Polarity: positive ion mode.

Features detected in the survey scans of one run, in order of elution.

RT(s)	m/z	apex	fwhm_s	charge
280	257.975	4.7e3	6	-
280	185.022	4.2e3	40	-
280	301.076	3.6e3	58	-
280	279.092	1.0e4	79	-
280	362.195	4.7e3	3	-
281	123.040	1.1e4	170	-
281	208.943	4.0e3	108	-
281	344.874	3.5e3	78	-
282	271.188	8.8e3	3	1
282	271.184	7.7e3	3	1
283	247.176	3.9e3	2	-
283	344.213	4.2e3	3	1
284	308.125	4.8e3	3	-
284	467.468	3.5e3	3	1
285	219.896	4.1e3	48	-
285	82.014	3.4e3	34	-
286	156.040	5.4e3	135	-
286	158.026	1.8e4	219	-
287	165.045	3.5e3	78	-
287	359.289	6.3e3	3	1
288	171.992	3.8e3	106	-
288	255.945	1.5e4	4	-
289	231.907	5.7e3	81	-
290	355.262	1.5e4	2	1
290	353.156	6.7e3	3	1
290	373.270	5.5e3	3	1
290	129.979	3.0e3	125	-
291	232.927	8.3e3	127	-
291	309.132	1.6e4	3	1
291	282.907	3.8e3	16	-
291	256.954	3.1e3	6	-
292	255.942	1.6e4	13	-
292	257.975	4.7e3	31	-
292	282.903	4.1e3	6	-
292	365.279	5.3e3	3	-
292	255.157	3.7e3	3	-
294	171.138	3.2e3	3	-
294	299.183	3.3e4	3	1
296	185.022	3.6e3	4	-
297	318.300	3.6e3	2	-
297	139.017	6.7e3	126	-
297	256.951	3.2e3	2	-
298	344.221	3.2e3	3	-
299	614.182	3.6e3	3	1
299	245.080	4.7e3	3	-
299	288.291	9.4e3	4	1
299	358.228	3.1e3	3	-
299	288.287	9.8e3	6	1
300	385.304	7.4e3	3	1
301	218.913	3.2e4	3	-
301	298.046	2.8e4	2	-
301	318.878	1.0e4	1	-
301	280.099	7.3e3	2	-
301	101.951	6.8e3	1	-
301	272.933	9.5e3	82	-
301	126.989	4.0e3	125	-
302	255.945	1.6e4	4	1
302	176.971	3.3e3	108	-
302	272.257	9.7e3	3	-
303	130.966	2.0e4	99	1
303	158.961	8.7e3	125	-
303	254.249	5.7e3	3	-
304	256.954	3.2e3	8	-
305	142.976	2.3e4	129	-
306	255.945	1.6e4	8	1
306	491.228	3.0e4	2	1
306	215.158	2.7e4	3	1
306	443.234	6.7e3	3	1
307	537.204	1.0e4	3	1
307	535.205	9.1e3	3	1
307	318.106	7.7e3	3	1
307	244.261	7.1e3	2	-
307	219.896	4.1e3	38	-
307	184.002	1.0e4	127	-
308	134.117	7.3e3	126	-
308	282.907	3.9e3	16	-
309	409.254	4.4e3	4	-
309	254.246	9.0e3	3	-
310	348.215	4.2e3	3	-
310	350.987	4.0e3	4	-
310	214.252	1.6e4	3	1
310	348.990	4.0e3	4	-
311	169.045	4.5e3	126	-
311	327.179	3.1e3	3	-
312	239.966	9.6e3	82	-
312	256.299	6.0e3	3	-
313	218.151	4.0e3	124	-
313	288.291	3.6e3	3	-
313	288.287	3.3e3	3	-
313	410.411	3.1e3	2	1
314	230.246	2.3e4	3	1
314	231.253	3.2e3	3	-
315	344.281	7.0e3	3	1
316	128.951	1.2e4	126	-
316	282.907	4.0e3	10	-
316	256.954	3.5e3	25	-
316	82.015	3.4e3	63	-
316	238.216	4.7e3	3	-
317	839.261	3.9e3	3	-
318	839.461	4.3e3	3	-
318	839.665	3.8e3	3	-
319	174.127	1.5e4	3	1
320	280.263	3.0e4	3	1
320	298.275	4.9e3	3	-
320	209.190	4.2e3	5	-
322	324.235	1.1e4	3	1
325	437.193	1.7e4	3	1
325	453.170	5.9e3	6	1
325	415.211	5.7e3	4	1
325	514.318	4.2e3	3	1
326	225.911	3.0e3	6	-
327	362.173	5.0e3	3	1
327	238.109	1.4e4	3	2
327	268.261	7.9e3	3	1
327	429.368	3.3e4	3	1
327	459.465	2.1e4	2	-
327	325.138	6.5e3	3	1
327	307.128	5.8e3	3	-
327	159.076	5.4e3	3	-
327	482.324	4.1e3	3	1
327	521.218	3.5e3	3	1
328	288.200	8.5e3	2	-
329	282.907	4.4e3	8	-
329	337.233	4.2e3	5	-
329	293.209	7.7e3	5	1
330	395.325	4.7e3	3	1
330	468.308	4.0e3	3	-
330	437.192	3.9e3	16	-
330	226.145	3.4e3	3	-
330	457.230	7.1e3	3	1
330	370.295	3.7e3	2	-
331	218.913	3.1e4	2	-
331	215.923	2.9e4	1	-
331	88.954	1.2e4	2	-
331	318.879	9.4e3	1	-
331	188.918	8.4e3	1	-
331	345.885	6.9e3	2	-
331	231.910	6.4e3	8	-
331	273.955	6.3e3	12	-
331	151.035	6.2e3	114	1
331	167.012	1.8e4	125	-
331	272.933	8.7e3	9	-
331	255.945	1.7e4	57	-
331	539.208	1.3e4	3	1
332	257.979	3.8e3	2	-
332	531.266	5.5e3	3	1
333	256.168	3.5e3	3	1
333	318.301	3.1e4	3	1
333	258.278	5.5e3	3	1
333	300.288	3.2e3	3	1
333	272.203	1.1e4	3	1
333	112.978	1.0e4	127	-
334	110.008	1.0e4	127	-
334	257.975	3.5e3	3	-
334	288.200	1.0e4	3	1
334	239.969	9.0e3	4	-
335	282.903	3.9e3	3	-
335	344.875	3.0e3	46	-
336	256.954	3.2e3	44	-
336	257.979	3.8e3	11	-
336	455.385	1.2e4	3	1
337	382.315	9.7e3	3	1
337	149.061	5.7e3	3	-
337	175.132	5.7e3	3	-
337	81.521	1.7e4	186	-
337	353.079	3.5e3	3	-
338	104.107	1.1e4	3	-
338	321.130	9.8e3	3	1
338	253.633	8.4e3	3	-
338	490.288	4.2e3	2	1
338	552.261	3.3e3	3	1
339	263.201	1.1e4	3	-
339	231.907	4.6e3	32	-
339	761.586	3.0e3	10	-
340	396.311	4.3e3	3	1
340	452.275	4.0e3	3	-
341	384.295	3.2e3	3	-
341	494.326	1.5e4	3	1
341	266.641	4.1e3	3	2
341	494.322	1.5e4	3	1
341	350.254	5.1e3	5	1
343	272.933	7.8e3	12	-
343	315.232	3.9e3	3	-
344	273.955	3.6e3	34	-
344	496.265	4.4e3	4	1
345	266.284	1.9e4	3	1
345	322.272	1.7e4	3	1
345	252.269	1.2e4	3	-
345	264.268	8.7e3	3	-
345	149.060	7.1e3	3	-
345	384.241	5.1e3	3	1
345	306.296	3.7e3	3	1
345	257.975	3.2e3	3	-
346	393.261	1.5e4	3	1
346	445.340	4.3e3	4	1
346	272.936	7.4e3	3	-
346	627.533	3.8e3	99	-
346	447.181	6.1e3	3	1
347	490.222	6.9e3	3	1
347	474.255	6.9e3	3	1
347	245.615	6.5e3	3	-
347	434.266	4.5e3	3	1
347	311.258	4.3e3	3	1
347	416.338	1.1e4	3	1
348	104.107	3.2e4	3	1
348	266.641	3.1e4	3	2
348	516.306	1.7e4	3	1
348	578.277	9.6e3	3	1
348	308.615	4.8e3	3	2
348	494.553	3.3e3	2	-
348	595.266	3.1e3	3	1
348	266.638	2.9e4	3	2
348	374.317	4.8e3	3	1
349	242.282	1.5e4	4	-
349	502.292	1.1e4	3	1
350	231.910	4.2e3	2	-
350	282.907	3.7e3	3	-
350	482.326	3.4e3	3	-
350	255.193	2.3e4	3	1
351	277.236	7.9e3	3	1
351	258.278	7.4e3	3	1
351	272.936	7.3e3	2	-
351	498.355	4.4e3	3	1
351	304.301	1.1e4	3	1
351	282.903	3.7e3	4	-
351	257.979	3.2e3	7	-
352	343.245	2.9e4	3	1
352	321.265	1.7e4	3	1
352	344.246	4.4e3	3	-
352	511.157	1.4e4	3	1
352	527.131	1.0e4	3	1
352	239.969	8.7e3	9	-
352	225.911	3.3e3	22	-
353	256.299	5.5e3	3	-
353	61.008	4.9e3	183	-
353	279.233	4.1e3	3	-
353	337.271	3.1e3	8	-
353	478.292	6.2e3	3	1
354	302.305	2.4e4	3	1
354	284.295	6.1e3	3	1
354	502.292	1.7e4	3	1
354	361.272	5.1e3	8	-
354	257.975	3.1e3	20	-
354	520.340	3.2e4	3	1
354	415.353	1.7e4	3	1
354	279.647	6.8e3	3	-
354	391.244	5.2e3	3	1
355	239.966	8.7e3	8	1
355	217.104	3.3e3	4	-
355	542.319	3.1e3	3	1
355	291.646	4.5e3	3	2
355	544.337	1.7e4	3	1
356	291.650	4.3e3	3	-
356	545.340	4.0e3	2	-
356	291.196	3.5e3	3	-
357	282.907	3.9e3	8	-
357	501.256	3.5e3	3	-
357	442.355	7.4e3	4	1
357	395.276	3.8e3	3	-
357	282.903	3.7e3	4	-
357	239.969	8.1e3	3	-
358	482.323	3.4e4	2	1
358	570.283	7.3e3	3	1
358	483.324	7.1e3	4	1
358	260.641	5.1e3	3	-
358	526.293	1.3e4	3	1
358	527.292	3.4e3	3	-
359	659.249	6.4e3	4	1
359	643.281	5.0e3	4	1
359	330.131	3.1e3	3	2
359	522.282	1.2e4	3	1
359	603.292	1.1e4	4	-
359	385.378	3.4e3	3	1
359	546.282	1.8e4	3	1
359	568.339	1.4e4	3	1
359	584.228	3.5e3	4	-
359	330.125	3.2e3	6	-
360	516.240	6.0e3	3	1
360	361.272	5.5e3	3	-
360	313.234	3.4e3	9	-
360	303.649	3.3e3	3	2
360	479.186	9.1e3	3	1
360	524.269	8.7e3	2	1
360	497.197	8.3e3	3	1
360	473.197	8.2e3	3	1
360	270.625	6.6e3	3	-
360	500.273	6.5e3	3	-
360	258.623	6.1e3	3	-
360	337.275	5.9e3	2	1
360	460.280	4.1e3	1	-
360	540.243	6.1e3	3	-
361	541.240	2.6e4	1	-
361	316.056	9.4e3	3	-
361	194.154	8.4e3	138	-
361	558.293	3.9e3	2	-
361	319.194	3.6e3	1	-
361	459.355	3.0e4	3	1
361	604.292	1.7e4	3	1
361	520.575	1.5e4	2	-
361	566.322	1.3e4	3	1
361	271.656	5.5e3	4	-
361	628.290	5.1e3	3	1
361	313.634	3.2e3	3	2
362	291.646	2.1e4	3	2
362	457.399	1.4e4	3	-
362	321.623	7.7e3	3	1
362	391.245	4.0e3	3	1
362	327.075	3.6e3	4	-
362	314.304	3.7e3	3	1
363	436.282	5.4e3	4	-
363	73.532	3.3e3	182	-
364	239.966	8.9e3	5	-
364	289.153	3.2e3	4	-
365	184.985	3.8e3	32	-
366	257.979	3.2e3	9	-
366	466.293	5.2e3	3	1
367	330.338	1.6e4	3	1
367	282.903	3.5e3	3	-
367	548.297	3.0e3	4	-
367	235.169	1.8e4	3	1
367	363.288	4.1e3	4	1
368	508.340	1.6e4	3	1
368	386.325	6.0e3	3	1
368	411.394	3.3e3	3	1
368	528.307	4.8e3	3	1
368	273.646	3.4e3	3	-
368	504.308	3.4e3	3	-
369	572.300	4.1e3	3	1
369	454.293	1.6e4	3	1
369	313.273	1.2e4	3	1
369	246.623	3.2e3	2	-
369	570.354	4.1e3	3	1
369	395.276	3.0e3	4	1
370	546.354	7.2e3	3	1
370	317.179	3.2e3	4	-
370	335.189	4.4e3	4	-
370	358.204	3.2e3	4	-
370	376.329	3.0e3	3	1
370	462.297	8.7e3	3	1
370	301.076	3.6e3	61	-
370	104.106	3.1e4	3	1
370	518.321	2.9e4	3	1
370	580.290	1.4e4	3	1
370	268.147	8.1e3	3	-
370	496.567	4.6e3	2	-
370	597.281	3.8e3	3	1
370	515.274	3.7e3	3	1
370	276.654	3.5e3	3	2
371	286.310	1.3e4	3	-
371	340.321	9.1e3	5	1
371	268.301	6.6e3	3	-
371	309.624	6.4e3	3	2
371	125.086	3.1e3	11	-
371	282.907	3.5e3	11	-
372	231.907	4.1e3	8	-
372	291.232	3.4e3	3	-
372	370.356	3.6e3	73	-
372	165.986	3.2e3	7	-
373	239.966	8.4e3	10	-
373	215.092	4.2e3	179	-
374	359.189	4.3e3	3	1
374	165.989	3.6e3	13	-
375	504.307	2.5e4	3	-
375	303.231	2.1e4	3	1
375	285.221	3.2e3	3	-
375	627.530	3.1e3	10	-
375	332.329	7.2e3	3	1
375	548.297	3.1e4	3	1
375	796.537	1.0e4	3	1
375	586.247	4.8e3	3	1
375	570.276	4.6e3	4	1
375	499.212	4.5e3	3	-
375	363.288	4.9e3	4	1
376	605.308	3.4e3	5	1
376	292.655	1.1e4	3	2
376	757.465	8.9e3	3	1
376	297.260	4.7e3	2	-
376	279.229	3.3e3	3	-
377	336.309	1.2e4	3	1
377	151.096	8.6e3	3	-
377	329.209	8.5e3	3	1
377	316.230	4.2e3	3	-
377	380.335	3.9e3	3	1
377	492.240	3.4e4	2	1
377	713.444	2.1e4	3	1
377	454.510	1.9e4	2	-
377	449.198	1.7e4	3	1
377	255.628	8.4e3	3	2
377	538.246	7.3e3	3	1
377	568.335	6.2e3	2	-
377	375.203	4.2e3	3	-
377	473.265	4.0e3	3	2
377	352.306	3.4e3	3	1
377	288.600	3.2e3	2	-
377	555.233	3.2e3	2	-
377	510.214	3.1e3	3	-
377	560.224	3.0e3	2	-
377	490.222	5.0e3	3	1
377	530.321	4.3e3	4	-
377	282.281	3.8e3	3	-
